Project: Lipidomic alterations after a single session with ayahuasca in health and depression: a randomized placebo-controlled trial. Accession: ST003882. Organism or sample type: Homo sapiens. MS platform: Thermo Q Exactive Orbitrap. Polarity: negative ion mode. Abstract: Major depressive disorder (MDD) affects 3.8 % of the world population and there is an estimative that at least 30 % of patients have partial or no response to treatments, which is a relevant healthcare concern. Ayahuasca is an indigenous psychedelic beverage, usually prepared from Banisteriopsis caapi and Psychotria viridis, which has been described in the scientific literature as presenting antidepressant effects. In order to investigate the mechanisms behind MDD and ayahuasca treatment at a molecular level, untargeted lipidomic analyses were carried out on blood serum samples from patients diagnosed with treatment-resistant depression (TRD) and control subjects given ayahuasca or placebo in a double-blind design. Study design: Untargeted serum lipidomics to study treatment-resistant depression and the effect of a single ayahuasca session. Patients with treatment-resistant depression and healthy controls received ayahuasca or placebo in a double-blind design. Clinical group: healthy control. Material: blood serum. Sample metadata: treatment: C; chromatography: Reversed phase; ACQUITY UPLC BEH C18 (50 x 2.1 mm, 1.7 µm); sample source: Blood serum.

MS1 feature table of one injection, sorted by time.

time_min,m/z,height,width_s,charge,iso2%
13.10,211.098,1.4e5,4,-,-
13.11,286.969,1.9e5,14,-,-
13.12,515.300,3.8e5,22,-,-
13.12,323.021,3.2e5,13,-,-
13.12,415.174,1.5e5,4,-,-
13.13,130.992,3.3e5,12,-,-
13.13,435.215,2.4e5,8,-,-
13.13,491.245,2.0e5,17,-,-
13.13,317.124,1.9e5,22,-,-
13.15,175.001,2.2e5,9,-,-
13.15,261.098,1.9e5,8,-,-
13.15,220.981,1.8e5,9,-,-
13.15,144.111,1.7e5,15,-,-
13.16,216.992,3.8e5,69,-,-
13.16,116.929,3.6e5,25,-,-
13.16,125.043,3.3e5,17,-,-
13.16,365.956,2.7e5,14,-,-
13.16,127.040,2.2e5,19,-,-
13.16,231.124,2.2e5,13,-,-
13.16,257.052,2.1e5,22,-,-
13.16,403.234,1.9e5,11,-,-
13.16,139.076,1.8e5,6,-,-
13.17,419.228,2.1e5,9,-,-
13.17,150.002,1.9e5,14,-,-
13.17,437.027,1.8e5,5,-,-
13.18,470.279,3.5e5,20,-,-
13.18,445.258,2.9e5,8,-,-
13.18,593.277,2.8e5,15,-,-
13.18,319.140,1.9e5,7,-,-
13.19,334.917,2.9e5,16,-,-
13.19,307.998,2.7e5,12,-,-
13.19,140.972,2.2e5,3,-,-
13.19,417.898,1.4e5,4,-,-
13.20,354.014,3.3e5,20,-,-
13.20,416.920,2.9e5,12,-,-
13.20,443.046,2.1e5,18,-,-
13.20,473.239,2.1e5,8,-,-
13.20,241.181,2.0e5,6,-,-
13.20,429.213,1.9e5,20,-,-
13.20,357.156,1.8e5,11,-,-
13.20,208.935,1.8e5,5,-,-
13.22,225.995,3.1e5,14,-,-
13.22,100.934,3.1e5,32,-,-
13.22,241.057,2.5e5,14,-,-
13.22,225.038,2.1e5,13,-,-
13.22,164.957,1.4e5,4,-,-
13.23,301.078,3.6e5,25,-,-
13.23,338.937,2.7e5,12,-,-
13.23,207.066,2.5e5,7,-,-
13.23,250.917,2.2e5,10,-,-
13.23,145.087,2.0e5,21,-,-
13.23,489.271,1.9e5,9,-,-
13.23,196.952,1.9e5,8,-,-
13.24,444.985,3.9e5,14,-,-
13.24,541.323,2.7e5,24,-,-
13.24,340.934,2.3e5,10,-,-
13.24,367.029,2.1e5,22,-,-
13.24,247.119,2.0e5,17,-,-
13.24,141.024,2.0e5,13,-,-
13.24,361.187,2.0e5,6,-,-
13.24,687.572,1.9e5,5,-,-
13.24,406.288,1.9e5,14,-,-
13.24,244.044,1.6e5,7,-,-
13.24,299.113,1.5e5,4,-,-
13.25,359.939,3.9e5,19,-,-
13.25,287.045,3.7e5,27,-,-
13.25,209.067,3.5e5,30,-,-
13.25,364.979,3.1e5,12,-,-
13.25,187.061,2.9e5,25,-,-
13.25,241.071,2.8e5,21,-,-
13.25,441.943,2.7e5,19,-,-
13.25,496.927,2.6e5,7,-,-
13.25,255.049,2.5e5,9,-,-
13.25,203.009,2.3e5,20,-,-
13.25,282.976,2.3e5,11,-,-
13.25,543.284,2.2e5,8,-,-
13.25,251.054,2.0e5,7,-,-
13.25,445.244,1.9e5,7,-,-
13.27,117.056,2.6e5,28,-,-
13.27,937.897,1.9e5,11,-,-
13.28,414.923,3.7e5,15,-,-
13.28,390.001,3.2e5,15,-,-
13.28,551.032,2.8e5,11,-,-
13.28,742.539,2.5e5,17,-,-
13.28,522.969,2.2e5,11,-,-
13.28,417.250,1.9e5,9,-,-
13.29,193.962,3.2e5,30,-,-
13.29,250.982,2.3e5,18,-,-
13.29,131.071,1.9e5,12,-,-
13.30,274.972,3.7e5,9,-,-
13.30,602.974,3.4e5,14,-,-
13.30,483.001,3.1e5,13,-,-
13.30,547.312,2.7e5,16,-,-
13.30,358.946,2.6e5,13,-,-
13.30,277.936,2.5e5,27,-,-
13.30,751.547,2.4e5,7,-,-
13.30,242.028,2.1e5,9,-,-
13.30,276.943,2.0e5,4,-,-
13.30,301.202,1.9e5,7,-,-
13.30,385.043,1.7e5,8,-,-
13.30,429.213,1.6e5,9,-,-
13.30,303.181,1.5e5,5,-,-
13.30,376.196,1.5e5,5,-,-
13.31,389.076,2.8e5,34,-,-
13.31,376.954,2.7e5,11,-,-
13.31,678.957,2.6e5,16,-,-
13.31,303.040,2.4e5,14,-,-
13.31,158.054,2.3e5,8,-,-
13.31,396.931,2.0e5,13,-,-
13.31,260.982,2.0e5,14,-,-
13.31,285.033,1.9e5,6,-,-
13.31,327.145,1.5e5,5,-,-
13.33,547.990,3.7e5,13,-,-
13.33,785.007,2.9e5,17,-,-
13.33,199.061,2.6e5,12,-,-
13.33,418.968,2.4e5,10,-,-
13.33,314.928,2.2e5,12,-,-
13.33,449.098,1.5e5,5,-,-
13.33,149.009,1.5e5,13,-,-
13.34,452.295,3.8e5,18,-,-
13.34,516.935,3.1e5,11,-,-
13.34,205.962,2.7e5,10,-,-
13.34,623.976,2.7e5,16,-,-
13.34,425.053,2.1e5,24,-,-
13.34,125.061,2.1e5,14,-,-
13.34,250.917,1.3e5,4,-,-
13.35,258.984,3.6e5,41,-,-
13.35,208.935,3.6e5,9,-,-
13.35,613.002,3.6e5,14,-,-
13.35,342.949,3.6e5,14,-,-
13.35,424.952,3.4e5,12,-,-
13.35,506.955,2.8e5,9,-,-
13.35,264.161,2.1e5,8,-,-
13.35,526.988,1.5e5,6,-,-
13.36,560.989,3.0e5,15,-,-
13.36,510.918,2.3e5,10,-,-
13.36,210.932,1.8e5,4,-,-
13.37,213.077,3.7e5,16,-,-
13.37,183.033,3.0e5,8,-,-
13.37,286.003,2.6e5,63,-,-
13.37,352.978,2.5e5,5,-,-
13.37,412.950,2.2e5,12,-,-
13.37,227.129,1.7e5,4,-,-
13.39,129.976,3.1e5,12,-,-
13.39,255.949,2.8e5,11,-,-
13.39,188.972,2.7e5,9,-,-
13.39,510.967,2.1e5,7,-,-
13.39,340.987,2.1e5,7,-,-
13.39,172.142,2.1e5,4,-,-
13.39,386.983,1.9e5,6,-,-
13.39,260.946,1.9e5,11,-,-
13.39,464.970,1.8e5,3,-,-
13.39,452.940,1.8e5,8,-,-
13.39,330.892,1.5e5,6,-,-
13.39,354.926,1.3e5,6,-,-
13.40,336.952,2.7e5,7,-,-
13.40,750.910,2.6e5,7,-,-
13.40,418.935,1.9e5,5,-,-
13.40,200.174,1.7e5,5,-,-
13.40,434.981,1.6e5,6,-,-
13.41,519.031,3.1e5,21,-,-
13.41,692.997,2.8e5,5,-,-
13.41,270.975,2.6e5,7,-,-
13.41,433.019,2.6e5,12,-,-
13.41,500.939,2.2e5,6,-,-
13.41,343.176,2.2e5,17,-,-
13.41,220.011,2.1e5,18,-,-
13.41,196.951,1.8e5,8,-,-
13.41,221.066,1.4e5,7,-,-
13.42,509.005,3.3e5,12,-,-
13.42,592.970,2.3e5,4,-,-
13.42,836.940,2.0e5,7,-,-
13.42,346.001,2.0e5,9,-,-
13.42,183.066,1.8e5,7,-,-
13.42,192.995,1.5e5,7,-,-
13.43,610.995,3.7e5,11,-,-
13.43,580.970,3.6e5,14,-,-
13.43,416.974,3.6e5,20,-,-
13.43,209.004,3.5e5,15,-,-
13.43,462.969,3.2e5,9,-,-
13.43,217.020,3.0e5,4,-,-
13.43,425.040,2.8e5,12,-,-
13.43,492.961,2.6e5,15,-,-
13.43,570.926,2.3e5,6,-,-
13.43,122.061,2.3e5,7,-,-
13.43,498.966,2.1e5,8,-,-
13.45,361.990,3.6e5,14,-,-
13.45,583.029,3.2e5,8,-,-
13.45,351.016,3.1e5,13,-,-
13.45,516.952,3.0e5,12,-,-
13.45,206.980,2.9e5,18,-,-
13.45,216.983,2.7e5,18,-,-
13.45,301.002,2.7e5,15,-,-
13.45,687.027,2.3e5,7,-,-
13.45,141.061,2.2e5,21,-,-
13.45,488.937,2.1e5,5,-,-
13.45,217.076,1.8e5,18,-,-
13.46,748.920,3.9e5,11,-,-
13.46,276.931,3.6e5,9,-,-
13.46,590.939,3.5e5,14,-,-
